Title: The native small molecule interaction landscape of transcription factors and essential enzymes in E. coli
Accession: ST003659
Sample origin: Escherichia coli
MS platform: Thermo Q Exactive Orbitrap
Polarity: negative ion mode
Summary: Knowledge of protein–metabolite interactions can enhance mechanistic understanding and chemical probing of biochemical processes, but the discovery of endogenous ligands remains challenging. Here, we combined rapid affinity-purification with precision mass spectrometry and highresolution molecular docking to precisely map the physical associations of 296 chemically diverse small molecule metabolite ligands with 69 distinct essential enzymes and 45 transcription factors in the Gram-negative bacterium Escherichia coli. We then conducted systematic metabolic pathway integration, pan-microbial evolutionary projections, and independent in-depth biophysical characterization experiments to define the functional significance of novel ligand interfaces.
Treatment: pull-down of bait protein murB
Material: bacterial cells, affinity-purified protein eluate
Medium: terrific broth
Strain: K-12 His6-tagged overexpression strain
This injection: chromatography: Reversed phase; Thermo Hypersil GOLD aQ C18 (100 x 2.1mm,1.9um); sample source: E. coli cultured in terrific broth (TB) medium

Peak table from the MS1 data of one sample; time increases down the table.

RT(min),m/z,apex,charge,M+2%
4.30,194.988,2.3e4,-,-
4.30,215.009,1.5e4,-,-
4.30,133.065,1.3e4,-,-
4.30,144.054,1.3e4,-,-
4.32,125.899,1.1e5,-,-
4.32,193.050,1.9e4,-,-
4.32,162.048,1.8e4,-,-
4.32,130.991,1.6e4,-,-
4.32,389.181,1.5e4,-,-
4.32,221.066,1.5e4,-,-
4.34,226.006,2.5e4,-,-
4.34,269.077,1.6e4,-,-
4.34,221.118,1.4e4,-,-
4.34,245.139,1.3e4,-,-
4.34,350.838,1.2e4,-,-
4.36,204.087,1.5e4,-,-
4.36,150.063,1.4e4,-,-
4.38,362.891,1.6e4,-,-
4.38,223.097,1.3e4,-,-
4.40,215.164,1.5e4,-,-
4.40,271.155,1.3e4,-,-
4.43,247.072,3.1e4,-,-
4.43,162.981,1.6e4,-,-
4.43,195.029,1.6e4,-,-
4.45,125.899,8.6e4,-,-
4.45,158.992,2.0e4,-,-
4.45,143.914,1.7e4,-,-
4.45,137.096,1.4e4,-,-
4.45,116.894,1.3e4,-,-
4.47,198.113,1.2e5,-,-
4.47,212.834,4.0e4,-,-
4.47,214.832,3.9e4,-,-
4.47,121.031,3.9e4,-,-
4.47,154.122,2.6e4,-,-
4.47,409.207,1.9e4,-,-
4.47,190.980,1.9e4,-,-
4.47,174.961,1.7e4,-,-
4.49,235.072,4.3e4,-,-
4.49,359.171,2.1e4,-,-
4.49,109.039,1.7e4,-,-
4.49,216.830,1.6e4,-,-
4.49,261.098,1.6e4,-,-
4.51,210.983,2.7e4,-,-
4.51,391.197,2.4e4,-,-
4.51,154.964,1.7e4,-,-
4.51,181.013,1.4e4,-,-
4.53,146.986,6.8e4,-,-
4.53,301.165,2.6e4,-,-
4.53,407.228,2.0e4,-,-
4.53,181.050,1.8e4,-,-
4.60,451.255,2.6e4,-,-
4.60,233.924,2.4e4,-,-
4.62,226.071,6.4e4,-,-
4.62,315.181,2.6e4,-,-
4.62,279.087,2.4e4,-,-
4.62,227.004,1.9e4,-,-
4.62,197.902,1.6e4,-,-
4.62,210.040,1.6e4,-,-
4.64,267.123,5.0e4,-,-
4.64,271.155,1.9e4,-,-
4.64,327.145,1.8e4,-,-
4.64,255.160,1.5e4,-,-
4.64,271.227,1.5e4,-,-
4.64,341.160,1.3e4,-,-
4.66,228.160,1.1e5,-,-
4.66,207.138,6.8e4,-,-
4.66,257.175,2.0e4,-,-
4.68,390.831,2.0e4,-,-
4.68,132.899,1.9e4,-,-
4.68,281.139,1.4e4,-,-
4.70,165.058,1.2e5,-,-
4.70,249.098,1.4e4,-,-
4.72,202.952,1.5e4,-,-
4.72,1381.970,1.3e4,-,-
4.74,173.117,3.7e4,-,-
4.74,456.803,1.5e4,-,-
4.74,231.175,1.5e4,-,-
4.74,281.160,1.4e4,-,-
4.77,109.039,1.6e4,-,-
4.77,188.100,1.4e4,-,-
4.77,187.116,1.4e4,-,-
4.79,182.008,5.2e4,-,-
4.79,114.935,2.0e4,-,-
4.79,193.050,1.7e4,-,-
4.81,193.099,1.0e5,-,-
4.81,325.165,1.9e4,-,-
4.81,215.164,1.5e4,-,-
4.83,285.207,2.9e4,-,-
4.83,283.191,1.5e4,-,-
4.85,196.061,3.2e4,-,-
4.85,327.145,1.5e4,-,-
4.85,357.192,1.4e4,-,-
4.85,137.891,1.4e4,-,-
4.85,198.936,1.4e4,-,-
4.85,233.191,1.4e4,-,-
4.87,155.946,6.1e4,-,-
4.87,192.960,3.3e4,-,-
4.87,186.981,2.1e4,-,-
4.87,234.932,1.8e4,-,-
4.87,219.050,1.5e4,-,-
4.87,214.942,1.4e4,-,-
4.87,205.035,1.3e4,-,-
4.89,174.954,7.9e4,-,-
4.89,194.939,4.3e4,-,-
4.89,156.943,4.0e4,-,-
4.89,226.108,1.8e4,-,-
4.89,144.054,1.6e4,-,-
4.92,125.034,1.6e4,-,-
4.94,210.113,1.6e4,-,-
4.94,204.087,1.5e4,-,-
4.96,125.899,8.2e4,-,-
4.96,307.139,1.5e4,-,-
4.98,201.149,2.0e4,-,-
4.98,223.097,1.6e4,-,-
4.98,137.096,1.3e4,-,-
5.02,152.985,1.9e4,-,-
5.02,281.160,1.5e4,-,-
5.04,149.063,2.5e4,-,-
5.04,341.160,1.7e4,-,-
5.04,231.123,1.2e4,-,-
5.06,297.170,1.8e4,-,-
5.06,305.124,1.6e4,-,-
5.06,271.155,1.6e4,-,-
5.06,371.171,1.5e4,-,-
5.06,188.100,1.3e4,-,-
5.09,317.124,1.6e4,-,-
5.09,1381.969,1.6e4,-,-
5.09,269.176,1.6e4,-,-
5.09,355.176,1.5e4,-,-
5.09,271.228,1.2e4,-,-
5.11,155.030,4.1e4,-,-
5.11,271.191,2.6e4,-,-
5.11,150.063,1.5e4,-,-
5.13,250.144,1.8e4,-,-
5.17,166.983,3.2e4,-,-
5.17,302.985,2.1e4,-,-
5.17,230.945,1.6e4,-,-
5.17,251.128,1.5e4,-,-
5.19,173.956,1.1e5,-,-
5.19,125.899,7.5e4,-,-
5.19,263.113,1.9e4,-,-
5.19,221.066,1.5e4,-,-
5.21,185.111,2.4e4,-,-
5.21,135.047,1.7e4,-,-
5.21,167.107,1.7e4,-,-
5.21,204.087,1.6e4,-,-
5.21,247.170,1.6e4,-,-
5.21,231.175,1.4e4,-,-
5.23,311.150,1.6e4,-,-
5.23,285.170,1.6e4,-,-
5.26,176.935,4.4e4,-,-
5.26,196.894,3.6e4,-,-
5.26,166.992,2.5e4,-,-
5.26,195.050,2.0e4,-,-
5.26,174.946,1.9e4,-,-
5.26,343.176,1.8e4,-,-
5.26,249.097,1.6e4,-,-
5.26,371.171,1.6e4,-,-
5.26,133.065,1.6e4,-,-
5.26,293.175,1.6e4,-,-
5.26,107.049,1.6e4,-,-
5.26,1381.968,1.5e4,-,-
5.26,162.981,1.5e4,-,-
5.28,294.831,2.7e4,-,-
5.28,168.102,2.3e4,-,-
5.28,351.860,2.2e4,-,-
5.30,256.846,4.6e4,-,-
5.30,401.327,2.6e4,-,-
5.30,172.974,2.3e4,-,-
5.30,209.118,1.8e4,-,-
5.30,212.092,1.6e4,-,-
5.30,233.190,1.4e4,-,-
5.32,217.853,8.7e4,-,-
5.32,197.902,2.3e4,-,-
5.32,359.207,1.9e4,-,-
5.32,236.886,1.6e4,-,-
5.34,240.087,5.6e4,-,-
5.34,214.859,4.1e4,-,-
5.34,178.843,3.8e4,-,-
5.34,180.841,3.4e4,-,-
5.34,368.870,2.4e4,-,-
5.34,340.794,2.1e4,-,-
5.34,327.145,1.8e4,-,-
5.34,269.175,1.8e4,-,-
5.34,330.308,1.6e4,-,-
5.34,123.945,1.6e4,-,-
5.34,194.988,1.6e4,-,-
5.34,162.913,1.5e4,-,-
5.34,210.931,1.5e4,-,-
5.36,128.070,2.2e4,-,-
5.36,139.050,2.0e4,-,-
5.36,144.073,1.8e4,-,-
5.36,242.103,1.7e4,-,-
5.36,210.113,1.6e4,-,-
5.36,193.910,1.6e4,-,-
5.36,187.115,1.6e4,-,-
5.36,157.013,1.6e4,-,-
5.36,281.139,1.5e4,-,-
5.36,211.170,1.4e4,-,-
5.38,158.089,2.3e4,-,-
5.38,218.851,2.0e4,-,-
5.38,137.096,1.7e4,-,-
5.38,181.013,1.7e4,-,-
5.38,337.796,1.5e4,-,-
5.40,241.870,2.1e4,-,-
5.40,138.909,2.1e4,-,-
5.40,314.033,2.0e4,-,-
5.40,269.077,2.0e4,-,-
5.40,387.202,1.8e4,-,-
5.40,194.977,1.4e4,-,-
5.42,338.795,1.9e4,-,-
5.42,149.078,1.6e4,-,-
5.42,258.869,1.5e4,-,-
5.42,228.160,1.4e4,-,-
5.45,119.052,1.2e5,-,-
5.45,144.102,2.0e4,-,-
5.45,127.002,1.9e4,-,-
5.45,134.067,1.7e4,-,-
5.47,189.127,1.8e4,-,-
5.47,278.828,1.7e4,-,-
5.49,343.139,1.7e4,-,-
5.51,178.902,8.6e4,-,-
5.51,125.899,6.1e4,-,-
5.51,219.050,1.7e4,-,-
5.51,168.056,1.6e4,-,-
5.51,171.846,1.6e4,-,-
5.53,285.207,2.1e4,-,-
5.53,207.102,1.7e4,-,-
5.53,127.014,1.6e4,-,-
5.55,311.186,1.2e5,-,-
5.55,179.074,1.0e5,-,-
5.55,215.164,6.5e4,-,-
5.57,300.810,2.2e4,-,-
5.59,293.175,1.8e4,-,-
5.62,125.899,6.4e4,-,-
5.62,156.920,5.6e4,-,-
5.62,224.915,2.2e4,-,-
5.62,161.035,2.1e4,-,-
5.62,143.914,1.9e4,-,-
5.62,194.988,1.6e4,-,-
5.64,277.144,5.9e4,-,-
5.64,150.008,2.6e4,-,-
5.66,145.068,1.5e4,-,-
5.66,219.050,1.5e4,-,-
5.66,341.288,1.5e4,-,-
5.68,284.867,4.2e4,-,-
5.68,257.066,1.9e4,-,-
5.68,350.838,1.8e4,-,-
5.68,130.991,1.5e4,-,-
5.72,166.956,2.5e4,-,-
5.72,327.254,2.4e4,-,-
5.72,226.108,1.6e4,-,-
5.72,231.175,1.3e4,-,-
5.74,244.985,1.2e5,-,-
5.74,125.899,7.6e4,-,-
5.74,122.966,6.9e4,-,-
5.74,157.013,1.5e4,-,-
5.76,180.988,9.1e4,-,-
5.76,299.186,3.1e4,-,-
5.76,242.103,1.8e4,-,-
5.76,389.181,1.7e4,-,-
5.78,244.874,5.3e4,-,-
5.78,390.831,2.4e4,-,-
5.78,221.118,1.9e4,-,-
5.78,181.050,1.7e4,-,-
5.81,334.896,6.6e4,-,-
5.81,440.860,2.3e4,-,-
5.81,456.803,1.9e4,-,-
5.81,234.932,1.8e4,-,-
5.83,190.954,2.6e4,-,-
5.83,144.974,2.6e4,-,-
5.83,287.150,1.6e4,-,-
5.83,125.034,1.5e4,-,-
5.85,331.000,2.7e4,-,-
5.85,206.949,1.8e4,-,-
5.85,256.926,1.8e4,-,-
5.85,225.185,1.5e4,-,-
5.87,188.938,6.8e4,-,-
5.87,184.967,4.5e4,-,-
5.87,160.083,4.3e4,-,-
5.87,294.903,3.9e4,-,-
5.87,161.063,3.1e4,-,-
5.87,140.977,2.5e4,-,-
5.87,163.079,2.0e4,-,-
5.87,281.139,1.7e4,-,-
5.87,341.197,1.5e4,-,-
5.87,167.107,1.3e4,-,-
5.89,400.867,4.9e4,-,-
5.89,293.124,2.0e4,-,-
5.89,158.943,1.9e4,-,-
5.89,257.066,1.6e4,-,-
5.89,174.961,1.5e4,-,-
5.89,190.980,1.5e4,-,-
5.91,296.919,1.9e4,-,-
5.93,194.988,1.5e4,-,-
5.93,307.139,1.5e4,-,-
5.93,189.127,1.5e4,-,-
5.95,147.080,2.7e4,-,-
5.98,311.223,2.1e4,-,-
5.98,341.160,1.5e4,-,-
6.00,125.899,8.0e4,-,-
6.00,237.113,3.4e4,-,-
6.00,212.834,2.7e4,-,-
6.00,269.077,1.8e4,-,-
6.00,233.924,1.7e4,-,-
6.02,271.191,4.4e4,-,-
6.02,302.985,2.1e4,-,-
6.02,204.087,1.7e4,-,-
6.02,175.087,1.6e4,-,-
6.04,195.138,2.2e4,-,-
6.04,250.144,2.0e4,-,-
6.04,118.028,1.9e4,-,-
6.06,162.048,1.9e4,-,-
6.08,150.055,2.2e4,-,-
6.10,128.070,1.7e4,-,-
6.10,221.066,1.7e4,-,-
6.10,109.028,1.6e4,-,-
6.10,343.176,1.5e4,-,-
6.12,247.170,2.0e4,-,-
6.12,131.053,1.7e4,-,-
6.15,166.993,5.5e4,-,-
6.15,210.040,1.9e4,-,-
6.17,171.977,2.7e4,-,-
6.17,165.003,2.2e4,-,-
6.19,230.985,1.1e5,-,-
6.19,270.207,6.6e4,-,-
6.19,135.029,5.6e4,-,-
6.19,294.982,4.2e4,-,-
6.19,313.931,4.0e4,-,-
6.19,175.024,3.5e4,-,-
6.19,146.992,3.2e4,-,-
6.19,230.945,1.8e4,-,-
6.19,251.128,1.7e4,-,-
6.21,160.060,1.3e5,-,-
6.21,235.953,9.4e4,-,-
6.21,191.019,7.8e4,-,-
6.21,208.934,5.8e4,-,-
6.21,163.024,4.1e4,-,-
6.21,118.997,3.3e4,-,-
6.21,158.992,2.0e4,-,-
6.21,181.049,1.9e4,-,-
6.21,233.066,1.9e4,-,-
6.23,327.181,6.8e4,-,-
6.23,196.894,4.9e4,-,-
6.23,116.070,4.0e4,-,-
6.23,176.935,2.7e4,-,-
6.23,153.966,2.4e4,-,-
6.25,163.087,3.0e4,-,-
6.25,179.034,2.4e4,-,-
6.25,227.055,1.8e4,-,-
6.27,193.090,1.1e5,-,-
6.27,218.852,3.7e4,-,-
6.27,297.170,3.0e4,-,-
6.27,207.050,2.4e4,-,-
6.29,256.846,6.5e4,-,-
6.29,187.133,3.8e4,-,-
6.29,315.181,2.1e4,-,-
6.29,167.107,2.0e4,-,-
6.29,403.197,2.0e4,-,-
6.31,241.976,9.2e4,-,-
6.31,274.880,8.9e4,-,-
6.31,270.904,6.5e4,-,-
6.31,286.002,5.8e4,-,-
6.31,270.888,5.1e4,-,-
6.31,400.762,5.0e4,-,-
6.31,290.893,4.2e4,-,-
6.31,398.761,4.1e4,-,-
6.31,372.808,4.0e4,-,-
6.31,300.018,3.4e4,-,-
6.31,145.013,3.3e4,-,-
6.31,186.040,3.2e4,-,-
6.31,397.763,3.2e4,-,-
6.31,176.894,3.2e4,-,-
6.31,336.795,3.0e4,-,-
6.31,394.764,2.6e4,-,-
6.31,396.762,2.6e4,-,-
6.31,357.228,2.6e4,-,-
6.31,139.002,2.5e4,-,-
6.31,368.870,2.4e4,-,-
6.31,399.762,2.4e4,-,-
6.31,303.108,2.4e4,-,-
6.31,174.048,2.3e4,-,-
6.31,257.066,2.2e4,-,-
6.31,162.018,2.2e4,-,-
6.31,314.033,2.2e4,-,-
6.31,226.108,2.2e4,-,-
6.31,247.118,2.2e4,-,-
6.31,240.087,2.0e4,-,-
6.31,169.069,1.9e4,-,-
6.31,402.764,1.8e4,-,-
6.33,236.979,1.3e5,-,-
6.33,191.055,4.1e4,-,-
6.33,307.155,2.6e4,-,-
6.33,157.013,2.3e4,-,-
6.33,207.102,1.6e4,-,-
6.36,131.053,1.8e4,-,-
6.36,223.097,1.8e4,-,-
6.36,242.103,1.8e4,-,-
6.38,147.019,7.9e4,-,-
6.38,130.086,5.4e4,-,-
